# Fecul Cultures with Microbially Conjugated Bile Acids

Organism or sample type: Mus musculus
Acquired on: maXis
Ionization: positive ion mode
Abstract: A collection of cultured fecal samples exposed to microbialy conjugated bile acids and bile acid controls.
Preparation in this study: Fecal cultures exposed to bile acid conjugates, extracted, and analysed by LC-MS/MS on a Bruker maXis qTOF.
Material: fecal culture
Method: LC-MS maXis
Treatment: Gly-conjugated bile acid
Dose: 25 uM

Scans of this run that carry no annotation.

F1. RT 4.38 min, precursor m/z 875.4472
* 201.123|43
* 229.149|60
* 244.127|999
* 245.124|153
* 300.190|243
* 357.212|93
* 435.257|47
* 463.249|160
* 464.259|55
* 465.258|46
* 656.318|53
* 656.346|75
* 707.375|49
* 875.452|67

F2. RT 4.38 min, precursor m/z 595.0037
* 136.072|184
* 173.124|97
* 229.152|999
* 230.112|91
* 244.123|137
* 249.158|370
* 250.162|107
* 258.104|107
* 343.158|113
* 344.164|101
* 366.046|86
* 534.240|116
* 592.315|116
* 593.331|141

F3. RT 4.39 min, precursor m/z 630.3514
* 150.058|78
* 171.151|30
* 187.106|83
* 199.142|104
* 215.100|55
* 227.103|65
* 229.152|999
* 230.160|109
* 249.129|60
* 326.170|42
* 342.177|32
* 475.215|66
* 583.323|51
* 584.325|31

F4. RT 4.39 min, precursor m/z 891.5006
* 229.154|999
* 244.124|145
* 258.107|195
* 263.135|123
* 277.154|160
* 383.229|191
* 534.254|393
* 535.261|179
* 624.864|115
* 627.351|130
* 686.405|153
* 730.382|108
* 843.471|137
* 891.499|657

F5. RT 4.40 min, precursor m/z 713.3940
* 132.103|189
* 187.108|352
* 211.143|288
* 229.153|280
* 231.171|231
* 318.205|205
* 323.168|315
* 392.188|447
* 393.192|236
* 410.199|235
* 508.314|369
* 639.347|472
* 640.362|999
* 641.371|197

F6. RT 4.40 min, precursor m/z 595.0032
* 120.084|123
* 121.083|134
* 136.075|194
* 197.126|155
* 226.120|117
* 229.152|999
* 230.154|194
* 258.107|383
* 277.152|295
* 292.120|127
* 326.167|162
* 534.251|219
* 592.313|195
* 593.321|232

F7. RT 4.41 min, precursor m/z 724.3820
* 159.110|113
* 187.109|154
* 211.139|254
* 212.136|95
* 229.154|205
* 231.172|294
* 279.133|999
* 324.172|115
* 392.195|190
* 410.203|131
* 639.350|115
* 640.370|265
* 641.366|140
* 646.848|89

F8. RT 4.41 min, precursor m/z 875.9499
* 136.072|79
* 187.142|45
* 215.136|115
* 229.154|248
* 244.127|999
* 245.132|93
* 246.117|73
* 300.187|274
* 357.216|46
* 358.224|60
* 463.246|72
* 656.322|150
* 707.370|139
* 864.444|46

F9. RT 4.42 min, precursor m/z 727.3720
* 157.125|44
* 185.118|89
* 187.111|83
* 211.141|47
* 229.157|52
* 233.127|55
* 279.131|999
* 280.136|174
* 300.195|56
* 442.201|48
* 539.247|165
* 540.268|61
* 652.319|52
* 724.878|45

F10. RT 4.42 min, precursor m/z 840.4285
* 229.152|707
* 230.153|186
* 322.151|217
* 323.155|131
* 328.219|132
* 350.146|829
* 351.149|267
* 496.180|147
* 513.211|999
* 514.207|257
* 515.217|118
* 584.283|204
* 585.289|165
* 612.278|302

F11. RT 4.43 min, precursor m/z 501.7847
* 86.094|84
* 136.073|225
* 155.078|233
* 185.163|454
* 213.157|342
* 217.131|80
* 229.152|999
* 230.156|92
* 245.131|190
* 246.134|120
* 261.124|130
* 286.174|141
* 383.230|369
* 399.202|158

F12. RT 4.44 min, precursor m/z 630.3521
* 183.147|13
* 187.105|135
* 215.100|59
* 229.152|999
* 230.156|136
* 231.158|11
* 251.146|14
* 344.142|12
* 439.290|15
* 458.186|14
* 461.286|15
* 607.316|11
* 630.351|12

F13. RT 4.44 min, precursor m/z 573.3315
* 102.053|28
* 183.149|38
* 201.123|88
* 229.116|66
* 229.153|999
* 230.156|127
* 244.129|60
* 245.129|21
* 344.142|23
* 364.241|38
* 365.236|21
* 461.295|34
* 479.260|51
* 566.293|27

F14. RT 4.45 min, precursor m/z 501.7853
* 120.080|118
* 136.073|326
* 155.082|162
* 185.163|452
* 213.159|372
* 217.132|135
* 229.154|999
* 245.128|268
* 286.176|269
* 383.227|498
* 384.231|154
* 399.205|132
* 408.189|116
* 473.270|102

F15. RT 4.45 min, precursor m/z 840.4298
* 187.102|113
* 229.151|999
* 230.157|103
* 235.145|121
* 322.153|472
* 323.162|113
* 328.221|116
* 350.149|986
* 351.151|290
* 513.210|975
* 514.211|419
* 584.287|136
* 612.281|398
* 840.428|123

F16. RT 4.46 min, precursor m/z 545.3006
* 136.076|98
* 155.079|143
* 173.128|517
* 201.123|863
* 217.130|134
* 229.152|999
* 245.127|161
* 286.173|170
* 300.189|417
* 383.227|681
* 384.227|129
* 399.201|123
* 463.253|93
* 530.289|100

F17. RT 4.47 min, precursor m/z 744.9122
* 169.132|142
* 229.153|999
* 230.156|101
* 338.133|76
* 367.226|80
* 409.208|146
* 437.199|418
* 438.200|117
* 530.295|55
* 550.284|268
* 551.290|67
* 607.298|98
* 686.394|75
* 687.392|53

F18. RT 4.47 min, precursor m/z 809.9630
* 195.112|43
* 200.133|48
* 229.155|127
* 263.137|95
* 358.218|35
* 360.190|999
* 361.191|124
* 401.241|36
* 459.255|52
* 551.302|34
* 558.320|41
* 737.281|35
* 802.439|39
* 809.971|36

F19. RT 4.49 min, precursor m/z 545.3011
* 173.127|595
* 201.122|846
* 202.126|101
* 217.132|144
* 229.153|999
* 230.156|157
* 235.142|127
* 245.127|202
* 286.176|257
* 300.190|541
* 301.190|102
* 383.227|875
* 384.229|165
* 399.201|170

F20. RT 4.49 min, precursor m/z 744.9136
* 169.133|92
* 229.152|999
* 230.155|143
* 338.131|90
* 367.233|38
* 409.204|138
* 437.200|462
* 438.205|121
* 522.288|46
* 530.290|45
* 550.285|199
* 551.289|92
* 607.307|96
* 686.401|80

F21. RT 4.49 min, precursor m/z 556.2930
* 136.073|159
* 141.101|83
* 143.116|109
* 173.126|999
* 201.119|548
* 217.128|102
* 229.152|283
* 235.138|139
* 263.131|110
* 286.168|124
* 300.189|380
* 359.140|77
* 383.226|313
* 384.225|137

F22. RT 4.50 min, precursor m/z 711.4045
* 187.106|65
* 227.103|161
* 231.170|152
* 247.125|71
* 344.179|999
* 345.185|141
* 392.193|161
* 395.227|74
* 410.197|76
* 496.309|132
* 497.312|68
* 583.324|184
* 640.364|190
* 641.375|111

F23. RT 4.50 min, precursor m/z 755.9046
* 169.130|83
* 197.124|150
* 229.152|999
* 230.147|76
* 244.126|60
* 263.137|63
* 302.151|128
* 338.124|87
* 409.208|122
* 437.200|316
* 438.199|93
* 526.813|63
* 550.282|238
* 755.907|141

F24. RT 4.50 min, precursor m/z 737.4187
* 183.140|28
* 187.144|149
* 188.144|38
* 215.135|170
* 229.152|999
* 230.158|213
* 231.157|32
* 263.138|30
* 279.139|30
* 330.166|52
* 401.235|73
* 439.286|67
* 649.323|31
* 649.981|34

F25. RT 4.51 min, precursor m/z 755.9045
* 136.076|95
* 229.152|999
* 230.159|142
* 263.136|110
* 338.131|177
* 360.182|93
* 409.205|122
* 437.198|372
* 438.197|102
* 531.293|114
* 550.285|262
* 551.280|97
* 607.302|228
* 755.902|194

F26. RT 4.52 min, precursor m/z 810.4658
* 130.103|55
* 158.143|55
* 200.136|61
* 228.140|67
* 229.157|145
* 263.132|96
* 264.139|60
* 360.188|999
* 361.192|201
* 395.257|69
* 436.218|60
* 459.259|60
* 647.305|125
* 675.571|61

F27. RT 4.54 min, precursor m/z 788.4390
* 187.140|182
* 215.139|109
* 229.153|999
* 230.157|115
* 257.139|44
* 263.135|36
* 316.185|136
* 415.201|39
* 431.202|64
* 439.288|76
* 528.223|37
* 552.372|38
* 689.416|80
* 788.448|112

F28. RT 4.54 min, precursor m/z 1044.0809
* 212.139|25
* 229.157|30
* 245.112|999
* 246.118|82
* 247.110|34
* 373.175|71
* 374.166|35
* 583.314|39
* 584.331|47
* 827.428|274
* 828.430|138
* 829.441|67
* 926.516|51
* 977.175|26

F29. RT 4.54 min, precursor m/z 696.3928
* 101.067|44
* 183.109|58
* 200.136|280
* 228.132|174
* 229.147|52
* 245.112|999
* 246.115|126
* 314.189|55
* 342.178|101
* 394.210|56
* 455.265|59
* 583.320|167
* 584.319|68
* 638.348|42

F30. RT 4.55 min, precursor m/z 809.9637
* 86.097|55
* 229.157|106
* 230.117|55
* 261.159|55
* 263.135|59
* 360.188|999
* 361.192|214
* 383.250|60
* 395.260|67
* 454.245|59
* 459.259|99
* 542.259|53
* 581.755|55
* 647.301|73

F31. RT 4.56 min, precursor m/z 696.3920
* 200.138|248
* 201.137|28
* 227.101|30
* 228.132|182
* 245.112|999
* 246.115|152
* 247.115|32
* 342.181|101
* 373.168|27
* 455.266|77
* 472.291|34
* 583.324|191
* 584.329|101
* 682.391|27

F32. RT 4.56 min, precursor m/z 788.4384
* 187.143|131
* 188.144|75
* 215.138|181
* 216.139|39
* 229.153|999
* 230.157|57
* 316.184|77
* 431.212|77
* 439.298|30
* 502.288|54
* 512.286|51
* 530.282|69
* 531.271|39
* 788.449|84

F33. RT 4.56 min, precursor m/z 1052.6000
* 245.112|999
* 246.119|168
* 247.112|72
* 373.180|158
* 535.327|51
* 583.315|72
* 827.430|460
* 828.436|181
* 829.456|69
* 905.457|80
* 926.519|46
* 927.505|43
* 1044.112|74
* 1044.591|45

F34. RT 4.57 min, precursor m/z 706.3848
* 104.052|109
* 175.109|335
* 199.138|95
* 200.136|999
* 201.140|92
* 228.134|359
* 245.110|424
* 246.118|125
* 306.145|259
* 307.151|89
* 583.327|212
* 584.322|87
* 631.306|178
* 633.309|122

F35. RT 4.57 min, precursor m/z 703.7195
* 175.103|126
* 200.137|500
* 201.141|63
* 228.130|153
* 229.153|103
* 245.111|999
* 246.114|133
* 306.142|66
* 455.262|64
* 486.277|92
* 583.318|156
* 584.326|67
* 631.313|159
* 632.312|69

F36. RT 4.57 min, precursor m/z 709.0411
* 133.110|70
* 171.143|64
* 175.107|195
* 183.112|112
* 189.067|67
* 199.145|97
* 200.138|999
* 201.140|148
* 228.132|231
* 229.142|60
* 245.118|166
* 306.149|170
* 318.199|59
* 631.302|160

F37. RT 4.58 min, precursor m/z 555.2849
* 120.079|999
* 121.084|103
* 217.131|75
* 219.148|257
* 223.107|758
* 224.105|74
* 227.098|299
* 245.126|141
* 247.142|284
* 316.167|95
* 318.185|79
* 326.169|228
* 471.224|133
* 473.239|125

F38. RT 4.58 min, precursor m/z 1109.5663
* 326.166|99
* 471.214|98
* 548.271|515
* 549.276|212
* 562.300|202
* 792.394|485
* 793.399|333
* 794.412|85
* 863.426|112
* 864.429|96
* 887.464|179
* 888.449|95
* 1034.554|104
* 1109.571|999

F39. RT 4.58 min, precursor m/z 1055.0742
* 245.112|999
* 246.116|101
* 322.143|142
* 373.178|88
* 583.321|90
* 588.304|236
* 647.311|104
* 827.432|370
* 828.428|219
* 905.448|86
* 1044.088|81
* 1052.545|569
* 1053.557|410
* 1055.084|153

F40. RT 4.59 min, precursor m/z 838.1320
* 226.122|101
* 229.147|105
* 245.111|999
* 246.115|123
* 247.112|51
* 342.185|58
* 343.185|54
* 455.256|99
* 583.326|320
* 625.370|60
* 638.343|74
* 653.365|178
* 654.359|125
* 827.427|108

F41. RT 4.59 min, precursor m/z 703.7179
* 104.051|85
* 171.152|68
* 175.104|162
* 200.137|733
* 201.147|85
* 228.133|217
* 229.152|70
* 245.111|999
* 246.118|90
* 306.150|96
* 342.176|122
* 583.323|194
* 628.018|67
* 631.314|99

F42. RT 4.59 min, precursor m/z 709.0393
* 141.103|60
* 175.107|124
* 183.110|61
* 200.140|999
* 228.134|297
* 229.153|138
* 245.112|270
* 306.149|144
* 325.187|72
* 583.327|66
* 631.301|74
* 633.006|91
* 633.334|60
* 702.353|87

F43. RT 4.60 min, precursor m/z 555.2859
* 120.078|999
* 121.082|137
* 217.133|181
* 219.149|291
* 220.147|124
* 223.104|880
* 224.105|92
* 227.101|334
* 245.126|223
* 247.141|269
* 318.178|172
* 326.167|205
* 471.221|188
* 542.265|97

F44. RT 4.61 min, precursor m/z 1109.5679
* 316.155|81
* 326.171|170
* 471.228|82
* 473.230|101
* 548.270|755
* 549.260|189
* 562.298|152
* 792.391|594
* 793.400|266
* 794.397|78
* 863.426|77
* 887.452|142
* 888.457|118
* 1109.560|999

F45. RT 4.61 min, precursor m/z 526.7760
* 120.080|826
* 187.140|481
* 199.105|546
* 217.129|339
* 227.101|813
* 229.115|265
* 245.123|434
* 267.145|958
* 295.140|998
* 316.166|220
* 344.180|999
* 345.184|227
* 392.193|284
* 394.211|325

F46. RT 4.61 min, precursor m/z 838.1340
* 245.111|999
* 246.112|148
* 373.164|44
* 426.233|46
* 455.247|49
* 583.328|275
* 584.332|114
* 585.331|46
* 625.389|68
* 635.336|42
* 638.347|51
* 653.374|110
* 654.358|86
* 827.418|80

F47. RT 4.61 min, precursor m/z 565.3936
* 115.081|59
* 120.079|555
* 183.150|77
* 217.131|97
* 219.145|225
* 220.140|118
* 223.113|65
* 227.094|141
* 245.119|61
* 247.146|118
* 248.142|54
* 344.154|67
* 547.385|69
* 565.391|999

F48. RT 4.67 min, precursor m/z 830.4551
* 175.105|463
* 200.136|630
* 228.134|989
* 322.142|999
* 323.144|167
* 326.169|191
* 421.208|298
* 583.324|437
* 584.333|208
* 615.322|196
* 615.812|163
* 616.315|139
* 647.305|477
* 648.316|166

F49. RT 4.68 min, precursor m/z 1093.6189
* 227.103|86
* 229.115|59
* 344.182|999
* 345.189|257
* 346.179|80
* 454.246|62
* 472.242|270
* 585.348|56
* 586.326|67
* 926.511|368
* 927.510|180
* 928.536|51
* 1025.581|50
* 1074.619|54

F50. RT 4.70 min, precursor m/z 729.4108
* 199.109|135
* 200.136|860
* 227.100|563
* 228.134|400
* 298.181|98
* 342.183|139
* 344.180|999
* 345.182|294
* 428.255|85
* 454.217|90
* 455.262|225
* 472.280|101
* 583.321|457
* 584.329|133

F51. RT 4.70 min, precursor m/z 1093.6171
* 118.087|44
* 227.103|69
* 344.179|999
* 345.179|295
* 351.212|42
* 472.235|130
* 473.238|90
* 583.319|102
* 767.461|43
* 865.469|106
* 926.487|528
* 927.489|226
* 1025.572|46
* 1090.647|43

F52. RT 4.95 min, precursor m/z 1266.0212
* 245.112|999
* 246.116|277
* 271.118|60
* 344.137|56
* 459.220|57
* 463.264|56
* 583.315|91
* 707.372|65
* 827.431|126
* 828.426|99
* 1057.109|58
* 1115.378|75
* 1262.412|82
* 1264.335|68

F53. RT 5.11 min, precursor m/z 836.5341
* 353.245|51
* 354.247|32
* 371.259|15
* 372.253|13
* 389.268|36
* 390.271|27
* 391.274|12
* 424.294|12
* 429.259|999
* 430.262|345
* 431.267|57
* 447.270|283
* 448.273|101
* 836.539|41

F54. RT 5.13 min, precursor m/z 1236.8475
* 353.245|51
* 389.267|126
* 407.277|59
* 424.304|999
* 425.307|277
* 426.309|35
* 429.262|42
* 813.553|249
* 814.556|148
* 815.562|44
* 830.580|219
* 831.585|121
* 832.586|36
* 835.536|72

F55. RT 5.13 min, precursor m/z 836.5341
* 353.244|35
* 354.245|21
* 371.251|17
* 389.263|21
* 390.267|21
* 424.302|14
* 425.308|16
* 429.257|999
* 430.261|258
* 431.267|52
* 447.268|287
* 448.272|84
* 449.275|14
* 836.533|25

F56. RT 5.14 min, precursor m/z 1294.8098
* 424.297|72
* 425.305|48
* 429.253|148
* 482.259|52
* 487.209|35
* 830.566|81
* 831.564|79
* 835.526|999
* 836.531|478
* 837.529|120
* 888.526|82
* 889.526|64
* 890.512|47
* 893.486|92

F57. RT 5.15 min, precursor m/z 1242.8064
* 389.273|49
* 390.270|44
* 424.306|295
* 425.308|197
* 426.308|107
* 429.261|531
* 430.265|156
* 447.277|116
* 814.565|104
* 815.568|38
* 831.588|50
* 835.537|999
* 836.538|498
* 837.545|175

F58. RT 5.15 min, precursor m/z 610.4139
* 185.083|45
* 245.151|97
* 253.159|74
* 271.170|140
* 317.221|85
* 335.234|411
* 336.230|42
* 353.245|999
* 354.251|376
* 371.252|502
* 372.260|106
* 389.265|552
* 390.271|198
* 429.253|47

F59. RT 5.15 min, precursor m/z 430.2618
* 111.082|273
* 143.086|333
* 147.076|324
* 149.095|277
* 197.125|470
* 209.123|303
* 217.156|397
* 276.181|367
* 317.220|290
* 330.150|367
* 336.235|367
* 353.249|982
* 428.247|461
* 430.258|999

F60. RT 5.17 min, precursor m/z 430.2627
* 99.046|213
* 163.080|182
* 173.129|171
* 181.105|230
* 193.119|163
* 195.140|185
* 198.138|182
* 223.145|180
* 229.176|205
* 250.180|191
* 253.155|272
* 325.161|166
* 353.243|168
* 430.259|999

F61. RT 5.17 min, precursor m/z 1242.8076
* 389.267|57
* 424.309|392
* 425.306|173
* 426.302|97
* 429.258|574
* 430.263|126
* 447.268|139
* 814.562|65
* 815.554|75
* 832.623|55
* 835.541|999
* 836.544|459
* 837.555|167
* 838.550|77

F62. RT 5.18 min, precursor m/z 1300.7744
* 429.267|49
* 430.263|57
* 487.217|563
* 488.208|52
* 489.210|108
* 835.529|302
* 836.539|436
* 837.544|137
* 858.535|47
* 893.487|999
* 894.491|452
* 895.489|432
* 896.491|180
* 897.496|86

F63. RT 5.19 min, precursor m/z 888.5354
* 137.057|73
* 156.110|52
* 185.131|51
* 196.106|63
* 407.274|57
* 424.300|148
* 429.259|999
* 430.261|283
* 431.260|71
* 447.272|171
* 448.271|200
* 487.217|99
* 835.528|119
* 836.545|119

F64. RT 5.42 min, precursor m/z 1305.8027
* 431.274|83
* 489.231|497
* 491.232|222
* 839.566|698
* 840.563|686
* 841.573|339
* 842.575|85
* 861.533|75
* 894.568|106
* 895.572|95
* 897.519|999
* 898.528|549
* 899.522|483
* 900.513|153

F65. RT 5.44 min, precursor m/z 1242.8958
* 355.264|41
* 373.273|128
* 374.277|34
* 426.322|872
* 427.324|230
* 428.326|44
* 799.577|38
* 817.590|999
* 818.592|524
* 819.597|148
* 834.618|529
* 835.623|278
* 836.623|71
* 839.575|83

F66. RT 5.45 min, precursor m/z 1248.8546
* 426.316|320
* 427.319|234
* 428.322|79
* 431.272|355
* 432.279|128
* 817.580|122
* 818.580|241
* 819.585|202
* 820.587|82
* 835.613|120
* 836.615|116
* 839.560|999
* 840.561|595
* 841.568|117

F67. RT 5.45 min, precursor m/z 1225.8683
* 355.263|209
* 356.265|49
* 373.274|786
* 374.278|196
* 375.279|23
* 391.284|109
* 392.287|25
* 781.564|38
* 799.576|151
* 800.576|73
* 801.583|22
* 817.585|999
* 818.586|508
* 819.592|140

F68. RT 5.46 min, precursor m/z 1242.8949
* 355.266|50
* 373.275|147
* 374.284|42
* 391.282|44
* 426.325|981
* 427.330|277
* 428.331|42
* 817.600|999
* 818.602|536
* 819.604|143
* 834.627|459
* 835.630|252
* 836.626|72
* 839.586|90

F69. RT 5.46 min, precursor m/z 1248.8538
* 373.266|94
* 426.318|353
* 427.317|349
* 431.272|455
* 432.273|181
* 817.574|108
* 818.577|279
* 819.580|225
* 820.586|106
* 835.604|127
* 836.610|107
* 839.557|999
* 840.559|581
* 841.563|165

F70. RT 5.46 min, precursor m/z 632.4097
* 159.113|50
* 225.074|59
* 355.263|999
* 356.269|310
* 357.268|99
* 373.275|362
* 374.281|121
* 419.758|55
* 431.276|231
* 432.288|62
* 447.248|96
* 465.260|133
* 466.256|77
* 605.911|70

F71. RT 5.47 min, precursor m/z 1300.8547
* 431.276|68
* 489.231|75
* 490.235|18
* 834.617|24
* 835.629|19
* 839.569|999
* 840.573|433
* 841.576|88
* 842.579|26
* 892.578|100
* 893.585|31
* 894.590|33
* 897.541|161
* 898.535|34

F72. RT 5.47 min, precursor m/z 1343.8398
* 253.114|15
* 431.264|21
* 432.286|30
* 529.250|25
* 839.428|20
* 839.564|999
* 840.566|436
* 841.560|104
* 842.567|23
* 932.475|15
* 937.543|24
* 938.534|19
* 1247.857|17
* 1248.874|25

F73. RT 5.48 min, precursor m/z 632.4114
* 225.108|120
* 227.124|51
* 355.257|999
* 356.263|202
* 357.261|108
* 373.270|457
* 374.270|108
* 428.763|49
* 431.270|216
* 432.276|75
* 447.229|60
* 448.265|52
* 465.247|147
* 466.250|66

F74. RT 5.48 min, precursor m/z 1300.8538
* 431.272|85
* 432.278|44
* 484.275|34
* 485.333|22
* 489.231|75
* 835.611|20
* 837.534|26
* 839.562|999
* 840.566|443
* 841.564|134
* 892.568|69
* 893.563|54
* 894.568|59
* 897.521|161

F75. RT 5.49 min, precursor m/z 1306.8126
* 431.293|42
* 489.232|598
* 490.235|277
* 491.228|217
* 492.237|40
* 839.560|280
* 840.567|315
* 841.564|188
* 861.537|102
* 862.553|46
* 897.520|999
* 898.524|673
* 899.520|515
* 900.529|220

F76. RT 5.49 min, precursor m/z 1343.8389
* 186.074|20
* 431.277|44
* 532.200|18
* 839.568|999
* 840.579|570
* 841.574|113
* 842.557|34
* 842.599|34
* 937.502|25
* 938.519|29
* 938.587|28
* 954.606|20
* 1205.568|25
* 1247.867|25

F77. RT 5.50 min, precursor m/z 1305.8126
* 431.256|64
* 489.229|527
* 490.227|137
* 491.229|215
* 839.548|457
* 840.555|510
* 841.561|151
* 842.547|75
* 861.539|80
* 862.564|51
* 897.511|999
* 898.515|561
* 899.514|507
* 900.505|101

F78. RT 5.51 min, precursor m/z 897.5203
* 250.166|55
* 263.135|44
* 431.271|225
* 432.280|97
* 433.285|43
* 453.280|47
* 487.221|55
* 489.233|999
* 490.234|251
* 491.232|317
* 492.239|93
* 551.222|39
* 839.568|39
* 861.557|42

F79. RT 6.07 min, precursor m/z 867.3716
* 99.046|58
* 205.078|58
* 211.091|88
* 249.104|68
* 252.918|69
* 279.198|56
* 291.197|54
* 415.214|57
* 437.191|306
* 451.220|60
* 453.165|999
* 454.171|201
* 455.172|113
* 521.044|59

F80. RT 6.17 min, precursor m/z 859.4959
* 205.090|19
* 369.276|562
* 370.280|92
* 387.287|999
* 388.287|150
* 405.296|183
* 406.294|25
* 423.311|63
* 437.194|295
* 438.194|84
* 439.196|25
* 440.337|294
* 441.331|54
* 845.620|51

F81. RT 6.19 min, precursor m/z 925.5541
* 117.064|58
* 249.160|56
* 281.118|55
* 337.271|69
* 385.194|52
* 427.271|54
* 467.235|54
* 499.259|87
* 503.245|405
* 504.259|214
* 505.255|122
* 922.008|999
* 922.795|58
* 922.999|343

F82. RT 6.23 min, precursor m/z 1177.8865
* 339.267|27
* 357.277|731
* 358.281|196
* 359.283|23
* 375.288|377
* 376.292|108
* 377.295|14
* 393.298|57
* 767.582|94
* 768.585|48
* 785.591|999
* 786.595|542
* 787.598|151
* 788.604|23

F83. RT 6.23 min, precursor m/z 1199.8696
* 415.279|999
* 416.283|255
* 417.287|43
* 433.289|163
* 434.295|40
* 807.573|974
* 808.576|523
* 809.580|148
* 810.583|18

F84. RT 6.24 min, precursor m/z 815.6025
* 227.139|29
* 319.240|30
* 337.251|112
* 339.263|25
* 357.275|127
* 358.276|40
* 369.276|999
* 370.280|204
* 371.282|69
* 385.269|30
* 387.287|820
* 388.289|209
* 389.297|29
* 405.299|71

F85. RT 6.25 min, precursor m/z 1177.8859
* 339.266|30
* 357.276|985
* 358.280|263
* 359.283|31
* 375.287|498
* 376.290|128
* 393.297|73
* 394.301|20
* 767.581|124
* 768.584|69
* 785.591|999
* 786.595|676
* 787.598|172
* 788.599|27

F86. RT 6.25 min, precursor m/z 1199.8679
* 415.278|946
* 416.281|248
* 417.283|30
* 433.288|147
* 434.292|47
* 807.570|999
* 808.573|544
* 809.575|143
* 810.578|24

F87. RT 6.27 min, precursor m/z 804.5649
* 357.275|82
* 358.279|15
* 375.283|33
* 410.323|54
* 411.322|14
* 413.176|11
* 415.278|999
* 416.282|160
* 433.290|161
* 434.292|25
* 608.421|31
* 608.917|24
* 609.416|19
* 785.589|15

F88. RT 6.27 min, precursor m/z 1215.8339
* 357.279|17
* 387.304|14
* 430.218|13
* 431.250|340
* 432.256|80
* 433.240|12
* 473.222|12
* 823.536|999
* 824.539|480
* 825.546|177
* 826.540|28
* 827.541|17
* 1111.234|15

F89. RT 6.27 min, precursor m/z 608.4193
* 175.151|32
* 195.095|30
* 221.147|51
* 235.166|29
* 243.208|29
* 261.177|34
* 275.209|34
* 339.266|122
* 353.181|28
* 357.277|999
* 358.277|128
* 359.290|49
* 385.262|36
* 608.425|62

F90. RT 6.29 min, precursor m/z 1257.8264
* 415.278|25
* 473.237|999
* 474.238|230
* 475.236|307
* 476.238|57
* 807.558|19
* 807.599|12
* 808.555|15
* 809.578|14
* 829.554|30
* 865.532|230
* 866.532|73
* 867.527|71
* 868.547|40

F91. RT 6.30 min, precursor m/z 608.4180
* 99.042|38
* 135.114|46
* 161.126|48
* 179.105|38
* 181.122|100
* 183.104|52
* 195.137|67
* 215.178|67
* 243.216|70
* 339.261|40
* 357.275|999
* 358.277|162
* 449.259|55
* 467.255|40
